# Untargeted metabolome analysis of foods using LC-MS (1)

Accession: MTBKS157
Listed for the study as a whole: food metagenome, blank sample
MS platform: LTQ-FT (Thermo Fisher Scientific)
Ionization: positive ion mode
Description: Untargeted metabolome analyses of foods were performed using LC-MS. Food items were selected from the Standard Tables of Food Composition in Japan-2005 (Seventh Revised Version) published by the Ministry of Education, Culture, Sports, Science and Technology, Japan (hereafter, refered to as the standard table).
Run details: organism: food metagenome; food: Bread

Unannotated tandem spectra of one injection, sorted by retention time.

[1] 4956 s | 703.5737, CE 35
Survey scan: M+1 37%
256.890=6.8
279.098=1.4
340.750=3.6
364.419=7.7
365.249=2.4
437.463=3.6
471.237=1.1
541.522=8.3
542.547=8.3
568.857=1.2
578.462=1.8
626.336=2.6
667.458=1.2
669.389=1.7
685.511=100.0
686.531=19.2

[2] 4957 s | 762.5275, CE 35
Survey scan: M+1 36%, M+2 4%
326.312=3.1
343.074=1.0
346.899=3.8
424.262=2.9
551.392=1.2
577.498=100.0
603.526=1.3
607.071=1.5
627.599=1.4
665.282=4.7
672.656=1.5
690.522=2.2
720.402=1.3
725.901=4.1
732.385=2.5
744.240=6.3

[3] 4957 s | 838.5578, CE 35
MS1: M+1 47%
299.255=1.1
341.261=1.6
420.446=1.5
501.060=1.8
594.958=1.1
606.488=1.0
652.285=3.2
653.585=100.0
694.159=1.2
778.516=2.6
802.353=1.7
820.106=2.0
821.005=3.6

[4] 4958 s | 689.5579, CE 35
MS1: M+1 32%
265.102=8.4
324.338=1.4
358.272=2.5
376.366=1.4
433.368=5.7
461.288=2.7
532.725=4.8
557.411=4.3
612.351=4.1
629.690=3.6
671.565=100.0
672.899=10.1
686.262=4.2

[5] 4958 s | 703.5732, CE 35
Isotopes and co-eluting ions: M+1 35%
266.301=1.9
365.351=5.0
520.594=2.0
522.117=1.8
541.418=12.0
542.522=2.7
612.278=1.9
626.300=5.0
685.455=100.0
686.573=16.6

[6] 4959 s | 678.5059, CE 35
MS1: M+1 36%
211.153=14.9
219.162=2.4
237.073=1.2
257.093=9.6
264.994=1.8
291.982=4.5
327.710=4.8
348.309=1.7
349.279=30.6
350.382=9.9
367.311=100.0
368.313=8.6
384.888=6.6
399.158=1.6
422.434=5.6
440.490=5.6
442.660=2.6
450.525=3.0
451.893=4.5
468.315=7.2
478.671=5.3
482.528=5.7
495.406=10.7
496.343=6.3
497.708=3.3
498.667=2.5
510.240=3.8
522.401=1.9
540.222=5.6
566.629=2.5
568.189=2.1
579.438=2.8
589.274=5.9
644.143=2.1
661.203=80.0
662.316=1.7

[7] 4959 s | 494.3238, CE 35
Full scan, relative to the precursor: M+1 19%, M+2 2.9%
184.008=82.2
476.353=100.0
484.896=2.6
485.817=1.0

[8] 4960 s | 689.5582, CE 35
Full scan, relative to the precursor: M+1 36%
376.305=3.6
379.102=1.0
417.111=1.2
488.979=1.2
536.276=2.0
597.556=5.2
612.348=9.0
626.272=1.7
629.703=1.2
639.574=2.3
671.460=100.0
672.096=1.3

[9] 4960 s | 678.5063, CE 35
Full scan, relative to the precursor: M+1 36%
255.109=10.0
257.150=9.4
278.270=5.0
288.082=8.0
307.201=10.8
348.226=13.2
350.359=32.1
363.970=6.1
365.116=15.3
366.264=99.9
367.178=41.4
404.874=7.8
422.204=41.3
440.168=21.8
474.048=21.7
478.256=20.8
493.569=8.1
495.463=4.9
496.401=41.7
510.137=9.3
515.281=8.0
516.435=13.9
520.566=12.7
522.592=5.8
537.089=4.3
539.117=33.2
539.915=8.2
548.598=8.2
553.337=7.6
567.084=28.7
575.379=4.6
642.456=15.5
651.226=7.5
659.598=29.6
660.529=100.0
661.379=6.4

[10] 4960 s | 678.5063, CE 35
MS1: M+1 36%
225.183=5.9
238.147=5.4
239.073=4.6
257.189=4.9
268.086=1.5
306.925=2.6
331.113=2.7
331.726=1.5
339.070=5.4
348.148=2.5
349.324=12.7
350.326=1.6
351.175=3.0
367.208=100.0
368.231=4.8
369.335=2.4
408.071=1.9
450.490=4.2
465.433=1.8
468.407=5.1
491.055=2.5
492.502=2.8
494.568=3.0
495.259=1.9
496.347=5.9
497.441=3.2
521.177=2.3
537.381=3.7
539.871=7.1
550.013=6.4
568.290=5.7
569.683=12.6
603.556=5.0
643.374=10.7
661.345=40.3
662.828=5.0

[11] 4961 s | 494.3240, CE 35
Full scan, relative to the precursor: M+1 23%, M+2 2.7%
184.059=88.7
476.435=100.0

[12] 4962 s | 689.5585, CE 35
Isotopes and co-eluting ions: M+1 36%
373.006=1.6
376.115=6.5
433.432=3.5
449.370=1.4
506.459=2.6
519.578=4.2
531.169=1.6
551.454=1.2
612.336=5.3
671.482=100.0
672.092=1.5

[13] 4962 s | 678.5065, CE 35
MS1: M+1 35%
255.934=10.9
270.253=9.1
314.347=8.8
325.327=18.6
338.230=16.8
348.308=51.4
350.039=20.5
351.312=6.6
364.171=22.7
365.303=25.6
366.241=100.0
367.325=63.6
394.296=34.9
422.445=8.2
450.951=7.6
464.062=8.4
468.343=7.4
478.575=20.9
492.309=19.3
496.365=60.4
510.328=17.9
517.540=8.1
519.446=9.0
532.708=12.2
538.031=37.4
566.353=7.1
567.195=27.5
568.259=14.7
574.547=11.1
576.397=15.3
618.846=9.9
643.329=19.2
659.725=25.0
660.433=28.8
663.084=72.4
664.320=5.1

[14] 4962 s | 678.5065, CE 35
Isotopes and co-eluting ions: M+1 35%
209.232=1.3
237.251=2.4
238.064=2.1
239.151=2.7
241.168=1.4
255.061=3.6
257.012=5.4
313.281=2.0
331.343=1.3
347.281=2.9
348.228=4.8
349.362=12.6
350.283=1.6
366.320=13.4
367.173=100.0
368.294=7.4
385.253=2.9
398.911=1.2
406.961=3.2
413.290=2.2
422.222=3.9
459.171=2.3
468.411=1.2
478.472=3.0
495.478=2.8
496.539=16.8
497.468=2.0
510.157=2.1
516.314=3.5
540.150=5.4
549.449=2.9
568.196=4.1
633.513=1.8
643.548=2.5
660.204=9.9
661.390=20.0

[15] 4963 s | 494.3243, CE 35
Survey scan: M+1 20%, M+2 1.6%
184.035=72.7
476.375=100.0
477.319=1.1

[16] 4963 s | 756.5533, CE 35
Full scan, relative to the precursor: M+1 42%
447.154=19.1
476.689=16.9
490.987=13.9
500.384=58.6
501.397=11.3
519.227=11.3
563.004=25.9
615.703=12.2
626.373=24.6
698.696=57.8
711.942=35.6
725.686=39.4
739.554=100.0

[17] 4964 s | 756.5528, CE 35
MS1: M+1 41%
241.973=5.4
262.141=100.0
306.116=8.6
310.321=9.4
376.353=9.4
426.137=12.5
477.139=4.4
496.347=9.4
497.402=47.9
518.471=7.5
547.353=44.2
572.686=43.7
615.298=23.3
616.365=4.9
652.274=5.4
654.858=6.0
664.204=35.7
720.981=11.8
738.110=29.4
738.789=25.1

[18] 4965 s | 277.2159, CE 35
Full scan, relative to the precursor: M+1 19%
90.886=7.6
92.981=8.7
95.119=5.9
107.016=14.0
108.990=8.1
119.096=5.7
121.073=30.3
133.133=11.9
135.097=87.6
147.100=15.6
149.003=83.9
151.029=6.5
159.126=12.0
161.040=21.0
163.042=51.2
165.144=5.9
167.026=10.4
171.201=7.6
175.116=12.6
177.051=17.0
179.139=6.2
181.117=27.9
189.036=7.4
193.207=12.2
195.089=32.1
199.167=13.1
203.113=8.5
207.181=21.1
209.205=6.0
213.168=12.8
217.144=16.4
221.209=42.1
231.129=23.0
235.124=37.4
241.290=70.8
259.222=100.0

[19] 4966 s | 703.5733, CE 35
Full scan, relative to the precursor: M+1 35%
273.060=7.7
309.383=9.8
317.140=4.7
393.235=5.7
426.179=1.7
449.054=6.0
451.923=9.6
452.717=4.4
466.352=1.2
471.726=4.3
489.722=1.4
496.433=2.1
522.873=3.6
541.574=13.0
542.407=7.9
543.586=56.0
544.455=4.1
547.445=9.6
551.689=16.4
558.744=3.0
564.522=5.2
604.276=3.6
613.013=2.1
617.365=3.6
628.682=1.8
633.542=4.7
642.335=3.7
645.622=12.0
646.424=4.6
648.644=5.3
657.377=2.8
659.151=1.5
660.167=9.9
662.314=1.7
686.857=14.6
687.545=100.0

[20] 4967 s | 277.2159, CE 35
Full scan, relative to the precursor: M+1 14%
93.079=10.3
107.020=12.3
109.129=7.8
119.078=5.1
121.071=30.8
131.093=7.1
133.059=6.2
135.022=85.0
147.129=14.4
149.065=99.0
153.025=7.5
159.085=16.0
161.073=26.5
163.134=55.1
167.140=10.4
171.090=7.0
173.001=11.2
175.079=14.1
177.115=16.9
179.123=7.7
181.154=20.0
185.210=9.0
189.067=7.1
193.054=9.9
195.071=35.6
199.132=14.6
203.073=7.6
207.151=26.9
213.214=13.9
217.243=12.0
221.219=35.7
231.127=29.6
235.266=39.2
241.199=57.5
249.136=4.9
259.325=100.0

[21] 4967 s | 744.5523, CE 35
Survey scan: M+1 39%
467.177=1.5
603.668=12.3
604.553=100.0
686.633=1.4
727.377=1.3

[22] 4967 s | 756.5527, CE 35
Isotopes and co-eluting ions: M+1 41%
235.236=7.5
256.951=7.5
260.191=14.6
262.156=45.7
263.198=44.8
394.182=34.9
395.299=9.2
479.489=19.9
486.943=16.4
496.786=100.0
497.472=34.2
500.755=29.9
567.111=21.8
574.265=19.0
579.419=10.4
613.814=11.0
617.632=12.8
624.764=22.7
645.190=34.9
669.798=28.4
696.851=18.0
727.361=10.1
739.275=52.8

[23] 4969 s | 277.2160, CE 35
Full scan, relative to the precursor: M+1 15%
92.972=5.2
95.019=5.2
105.048=4.2
107.023=12.8
109.060=4.7
121.009=26.7
123.117=6.0
133.024=5.8
135.023=72.9
145.095=7.1
147.089=9.2
149.129=100.0
159.052=13.3
161.113=16.9
163.115=53.1
167.020=12.8
171.018=10.0
173.042=10.4
175.144=13.4
177.079=16.1
181.143=26.2
185.091=7.0
189.055=11.2
193.067=11.5
195.145=29.7
199.183=6.3
203.194=9.8
207.174=25.0
209.184=5.1
213.184=8.1
217.164=12.3
221.144=37.8
231.082=22.9
235.224=36.5
241.227=55.7
259.261=78.5

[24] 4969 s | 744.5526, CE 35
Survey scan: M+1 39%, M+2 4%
278.270=3.1
307.707=1.8
389.295=1.4
583.530=4.8
598.617=1.0
603.811=20.3
604.561=100.0
727.897=5.5

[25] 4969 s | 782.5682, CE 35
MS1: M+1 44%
261.729=93.4
355.263=24.4
395.351=60.6
408.686=13.2
424.657=12.1
497.448=45.8
502.517=45.8
504.793=39.2
508.423=82.7
520.464=21.5
521.387=53.1
522.162=23.5
597.629=31.8
621.518=91.5
636.535=8.9
637.766=24.9
641.606=100.0
657.753=25.8
723.662=18.6
750.540=30.7
754.298=23.2
764.544=53.1
767.053=21.0
768.200=17.4
769.454=9.9

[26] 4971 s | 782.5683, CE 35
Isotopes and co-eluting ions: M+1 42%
244.148=24.6
262.066=34.4
262.951=9.8
333.821=16.6
355.231=26.0
439.655=49.3
450.493=9.8
454.443=14.9
485.295=10.9
487.571=17.2
518.047=15.5
522.448=23.1
523.409=18.6
554.182=7.0
565.389=43.8
641.517=100.0
646.578=13.6
683.544=11.5
692.255=17.0
696.351=36.8
705.268=5.8
719.515=11.8
723.548=9.1
739.312=13.9
746.535=40.0
763.412=21.4
764.498=41.5
765.116=9.7
780.625=11.1

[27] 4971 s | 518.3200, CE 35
183.968=17.4
280.349=1.1
370.786=1.7
371.393=1.6
460.331=2.8
486.383=1.1
500.433=100.0
509.401=5.3

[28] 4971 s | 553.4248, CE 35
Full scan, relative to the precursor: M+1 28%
227.152=3.5
237.211=2.3
291.285=2.5
303.309=2.4
311.179=2.5
327.407=3.2
331.259=2.4
337.306=2.4
341.276=3.5
347.230=2.7
351.429=2.7
357.370=2.5
363.201=2.6
365.346=2.9
369.398=8.1
379.352=4.1
383.435=6.8
391.378=2.4
397.340=4.2
405.419=4.4
407.358=3.7
409.406=3.1
411.406=4.6
417.481=3.9
429.405=3.1
433.487=3.0
447.532=5.1
461.486=4.4
465.329=4.5
471.422=3.3
475.461=2.4
483.346=8.3
499.525=14.8
517.432=87.5
525.688=2.4
535.448=100.0

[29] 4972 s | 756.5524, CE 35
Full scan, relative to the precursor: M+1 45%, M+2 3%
262.151=80.9
265.305=34.5
393.662=42.7
495.552=20.8
496.163=33.6
518.616=20.8
520.552=17.8
563.222=22.3
565.130=52.0
614.490=100.0
615.690=23.7
622.384=37.8
727.179=51.0
738.668=40.9

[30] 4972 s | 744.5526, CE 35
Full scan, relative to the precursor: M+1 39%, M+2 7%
603.598=100.0
726.703=2.7
727.415=1.6

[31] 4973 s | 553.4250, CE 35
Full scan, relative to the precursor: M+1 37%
303.286=3.4
331.317=2.5
357.367=2.5
363.413=2.7
365.424=4.4
367.393=2.7
369.331=5.8
377.318=2.5
383.445=7.5
391.468=3.7
393.422=3.6
397.386=4.9
407.298=3.2
409.483=2.5
411.421=7.5
417.386=2.9
419.361=3.1
421.439=2.8
429.436=4.1
431.441=3.2
433.339=4.5
445.265=2.5
447.493=6.0
461.498=2.8
465.417=4.6
467.389=3.0
471.456=2.4
475.396=3.1
483.504=9.8
489.482=3.6
497.498=2.4
498.932=3.2
507.489=2.8
517.586=87.0
525.502=3.8
535.440=100.0

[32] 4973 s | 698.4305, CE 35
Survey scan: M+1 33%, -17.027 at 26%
329.329=20.0
354.273=41.7
357.167=100.0
450.172=26.9
517.203=36.1
518.955=27.6
557.235=7.0
567.223=16.7
592.491=12.6
609.546=22.2
616.873=10.7
649.130=7.4
663.472=45.4
670.594=23.2
679.612=79.9
680.951=33.4
695.101=11.4

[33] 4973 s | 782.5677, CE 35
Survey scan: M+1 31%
243.934=6.2
262.146=100.0
360.245=16.5
472.485=15.3
500.501=19.8
502.573=24.2
508.055=21.5
516.930=6.2
521.864=6.8
524.536=11.4
526.246=21.2
564.653=27.4
573.432=19.3
594.589=23.9
602.547=43.9
639.160=20.8
641.578=90.5
698.324=9.0
700.342=7.4
738.543=15.8
739.769=8.7
763.238=21.8
764.701=40.5

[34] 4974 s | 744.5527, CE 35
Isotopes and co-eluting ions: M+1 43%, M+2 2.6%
603.575=100.0
684.233=1.1

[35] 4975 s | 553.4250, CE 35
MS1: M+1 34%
303.351=2.8
313.353=3.4
315.274=2.2
339.309=3.0
341.251=3.3
351.359=2.1
355.356=6.5
369.352=9.6
377.446=2.5
379.332=4.4
383.402=6.8
393.436=4.9
397.409=3.5
405.383=3.0
407.416=2.0
409.492=2.6
411.410=5.9
417.454=2.0
419.354=4.0
429.464=2.8
433.405=3.0
443.442=2.2
445.448=2.1
447.422=7.5
449.373=3.4
461.488=3.9
465.303=4.1
467.664=1.9
475.475=2.6
479.527=2.4
483.468=6.8
497.421=3.0
499.505=12.7
516.859=3.8
517.468=88.4
535.436=100.0

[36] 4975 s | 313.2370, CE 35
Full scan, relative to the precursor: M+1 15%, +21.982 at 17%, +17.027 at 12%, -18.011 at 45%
181.179=2.0
210.921=1.7
225.181=1.1
253.072=2.3
277.290=5.1
295.154=100.0
295.826=2.0

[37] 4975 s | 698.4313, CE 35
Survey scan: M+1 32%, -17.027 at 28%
282.979=4.8
324.836=2.7
333.259=2.0
339.400=32.7
340.698=2.0
344.907=5.1
350.394=4.2
357.082=100.0
385.124=10.3
388.049=3.6
392.956=3.2
429.776=8.0
430.677=2.1
456.075=5.5
457.365=5.7
462.830=13.7
474.335=2.8
501.573=4.4
518.098=29.4
519.008=28.3
536.198=8.3
542.609=4.3
550.691=4.5
586.469=7.4
606.225=2.6
608.288=3.1
609.685=5.9
622.285=4.3
638.408=5.9
639.507=4.0
661.829=14.6
663.332=15.4
667.532=5.9
677.373=2.0
679.721=51.8
680.764=36.6

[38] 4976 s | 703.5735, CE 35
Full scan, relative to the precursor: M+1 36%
266.299=2.2
313.330=1.1
338.855=1.8
339.660=1.0
364.284=12.3
421.371=1.3
447.451=1.7
478.090=1.3
520.710=1.1
541.440=100.0
542.405=21.7
577.822=1.1
613.730=2.3
643.732=2.3
685.539=56.1

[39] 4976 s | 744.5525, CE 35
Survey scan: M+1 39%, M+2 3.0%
603.621=100.0
676.283=1.6
722.470=1.0
727.185=5.1

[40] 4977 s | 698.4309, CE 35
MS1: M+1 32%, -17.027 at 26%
335.311=9.7
357.054=100.0
371.238=12.3
417.431=7.4
478.354=4.2
501.362=2.9
518.855=37.1
530.588=14.6
576.403=6.4
638.592=6.7
663.347=2.4
680.637=4.4
